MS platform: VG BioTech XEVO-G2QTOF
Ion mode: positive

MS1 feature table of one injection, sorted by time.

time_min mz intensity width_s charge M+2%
0.96 153.076 1.8e2 4 - -
0.96 136.061 1.8e2 7 - -
0.96 215.139 1.6e2 4 - -
0.96 305.037 1.3e2 9 - -
0.98 495.021 4.8e2 4 - -
0.98 143.034 4.0e2 10 - -
0.98 170.081 3.9e2 8 - -
0.98 232.117 3.3e2 7 - -
0.98 150.075 3.0e2 9 - -
0.98 99.044 2.7e2 4 - -
0.98 265.014 2.4e2 9 - -
1.00 72.081 5.1e2 6 - -
1.00 619.212 2.6e2 8 - -
1.00 128.071 2.1e2 14 - -
1.00 605.031 1.8e2 8 - -
1.02 172.058 2.1e2 5 - -
1.02 144.982 1.3e2 7 - -
1.06 147.061 2.3e2 4 - -
1.06 216.967 1.9e2 7 - -
1.06 114.971 1.5e2 4 - -
1.06 186.995 1.4e2 4 - -
1.07 141.959 2.3e2 4 - -
1.07 131.033 1.3e2 4 - -
1.08 286.922 1.7e2 5 - -
1.08 188.129 1.1e2 3 - -
1.08 336.008 2.5e2 2 - -
1.08 174.122 1.9e2 2 - -
1.08 113.963 1.5e2 6 - -
1.09 186.110 1.5e2 3 - -
1.09 241.929 1.4e2 4 - -
1.09 393.986 1.3e2 5 - -
1.09 97.030 1.4e2 3 - -
1.09 291.019 1.2e2 3 - -
1.09 114.053 1.1e2 3 - -
1.10 130.047 4.1e2 3 - -
1.10 114.057 1.9e2 3 - -
1.10 336.018 1.7e2 3 - -
1.10 174.080 1.5e2 2 - -
1.10 170.086 1.4e2 4 - -
1.10 229.974 1.9e2 7 - -
1.10 333.961 1.5e2 7 - -
1.10 275.974 1.3e2 2 - -
1.10 145.053 1.2e2 2 - -
1.10 241.155 1.1e2 2 - -
1.11 150.079 2.3e2 2 - -
1.11 229.977 1.7e2 3 - -
1.11 334.966 1.4e2 3 - -
1.11 163.058 1.3e2 2 - -
1.11 174.888 1.2e2 2 - -
1.11 202.955 2.7e2 2 - -
1.11 362.002 1.4e2 2 - -
1.11 146.048 1.4e2 2 - -
1.11 133.046 1.1e2 4 - -
1.11 202.951 5.3e2 3 - -
1.11 128.951 3.1e2 7 - -
1.11 405.004 3.0e2 2 - -
1.11 161.043 2.1e2 8 - -
1.11 171.030 1.5e2 2 - -
1.12 101.023 3.9e2 3 - -
1.12 231.969 2.6e2 3 - -
1.12 250.127 2.1e2 2 - -
1.12 187.000 1.9e2 2 - -
1.12 246.060 1.7e2 3 - -
1.12 274.085 1.7e2 3 - -
1.12 177.956 1.5e2 8 - -
1.12 278.973 1.4e2 3 - -
1.12 128.104 4.5e2 2 - -
1.12 168.048 2.5e2 7 - -
1.12 259.127 2.3e2 1 - -
1.12 361.058 1.8e2 3 - -
1.12 147.075 1.4e2 5 - -
1.12 305.030 1.4e2 2 - -
1.12 172.061 1.3e2 3 - -
1.12 114.971 1.3e2 2 - -
1.12 198.150 4.7e2 8 - -
1.12 321.962 4.7e2 8 - -
1.12 116.068 3.4e2 2 - -
1.12 89.023 2.9e2 3 - -
1.12 214.106 2.8e2 6 - -
1.12 158.960 2.8e2 15 - -
1.12 256.085 2.6e2 3 - -
1.12 157.052 2.4e2 2 - -
1.12 334.972 2.1e2 2 - -
1.12 113.966 1.7e2 2 - -
1.12 125.069 1.1e2 10 - -
1.13 188.091 4.6e2 9 - -
1.13 143.033 3.3e2 3 - -
1.13 379.963 3.0e2 4 - -
1.13 162.074 1.7e2 6 - -
1.13 150.072 1.3e2 3 - -
1.13 379.968 3.8e2 4 - -
1.13 130.091 2.6e2 2 - -
1.13 130.052 2.5e2 7 - -
1.13 405.010 2.5e2 2 - -
1.13 277.943 2.3e2 2 - -
1.13 160.101 2.1e2 1 - -
1.13 133.048 1.6e2 2 - -
1.14 146.043 1.7e2 2 - -
1.14 146.082 1.6e2 8 - -
1.14 246.137 1.5e2 3 - -
1.14 141.957 3.6e2 2 - -
1.14 128.070 2.1e2 10 - -
1.14 380.975 1.7e2 3 - -
1.14 134.045 1.3e2 17 - -
1.14 174.125 1.2e2 6 - -
1.15 186.112 1.8e2 4 - -
1.15 344.931 1.3e2 1 - -
1.16 170.083 2.7e2 3 - -
1.16 202.947 2.6e2 9 - -
1.16 141.960 2.4e2 3 - -
1.16 169.031 1.9e2 4 - -
1.16 113.962 1.3e2 5 - -
1.16 131.031 1.3e2 13 - -
1.16 299.929 1.2e2 6 - -
1.16 405.004 2.2e2 6 - -
1.16 172.095 1.7e2 3 - -
1.16 145.047 1.5e2 15 - -
1.16 335.073 1.2e2 3 - -
1.17 72.081 5.4e2 5 - -
1.17 189.044 3.4e2 7 - -
1.17 198.146 3.2e2 5 - -
1.17 130.965 2.7e2 9 - -
1.17 128.949 2.1e2 6 - -
1.17 215.019 1.5e2 8 - -
1.17 392.984 1.5e2 8 - -
1.17 395.979 1.4e2 5 - -
1.21 409.023 2.8e2 6 - -
1.21 232.983 2.2e2 7 - -
1.21 231.998 2.1e2 7 - -
1.21 381.090 2.1e2 8 - -
1.21 204.083 1.8e2 8 - -
1.21 148.032 1.8e2 9 - -
1.21 158.958 1.3e2 9 - -
1.22 146.091 4.9e2 6 - -
1.22 423.015 1.6e2 16 - -
1.22 187.981 1.3e2 6 - -
1.22 223.063 1.3e2 8 - -
1.24 140.006 4.8e2 7 - -
1.24 232.117 3.9e2 14 - -
1.24 232.988 2.0e2 14 - -
1.24 431.926 1.9e2 7 - -
1.24 87.006 1.7e2 8 - -
1.24 250.132 1.6e2 11 - -
1.24 148.097 1.6e2 7 - -
1.24 451.990 1.5e2 14 - -
1.24 172.010 1.2e2 7 - -
1.24 84.082 1.2e2 13 - -
1.26 391.990 2.4e2 12 - -
1.26 133.051 1.4e2 11 - -
1.29 337.092 3.2e2 6 - -
1.29 204.125 2.1e2 11 - -
1.29 172.060 2.1e2 4 - -
1.29 139.043 1.8e2 5 - -
1.29 213.120 1.4e2 6 - -
1.29 126.091 1.2e2 8 - -
1.30 335.072 3.3e2 10 - -
1.30 131.024 2.3e2 10 - -
1.30 204.121 2.2e2 13 - -
1.30 141.013 1.5e2 10 - -
1.30 142.082 1.3e2 12 - -
1.34 116.070 4.0e2 13 - -
1.34 287.981 2.5e2 7 - -
1.34 409.029 2.3e2 19 1 -
1.34 145.051 1.9e2 9 - -
1.34 277.070 1.7e2 8 - -
1.34 186.998 1.2e2 9 - -
1.34 161.044 1.2e2 8 - -
1.35 150.058 3.0e2 9 - -
1.35 102.057 2.0e2 14 - -
1.35 182.081 1.8e2 8 - -
1.35 264.962 1.4e2 12 - -
1.37 189.039 2.9e2 6 - -
1.37 303.157 2.8e2 5 - -
1.37 214.107 2.1e2 18 - -
1.37 409.014 2.0e2 8 - -
1.37 304.160 1.7e2 7 - -
1.37 258.133 1.3e2 8 - -
1.37 544.074 1.1e2 14 - -
1.38 186.111 2.4e2 11 - -
1.40 435.985 1.8e2 11 - -
1.40 143.035 1.6e2 16 - -
1.40 173.964 1.3e2 11 - -
1.41 439.981 3.5e2 18 - -
1.41 188.126 3.2e2 13 - -
1.41 229.158 3.2e2 7 - -
1.41 409.022 2.9e2 11 - -
1.41 347.982 2.5e2 12 - -
1.41 277.034 2.1e2 16 - -
1.43 407.037 4.6e2 6 - -
1.43 193.040 3.8e2 10 - -
1.43 381.074 1.5e2 7 - -
1.43 232.110 1.3e2 13 - -
1.43 211.070 1.2e2 8 - -
1.43 157.052 1.2e2 16 - -
1.46 212.006 3.7e2 23 - -
1.46 172.097 2.6e2 17 - -
1.46 308.018 2.5e2 5 - -
1.46 174.049 2.5e2 11 - -
1.46 210.061 2.3e2 8 - -
1.46 682.918 1.9e2 10 - -
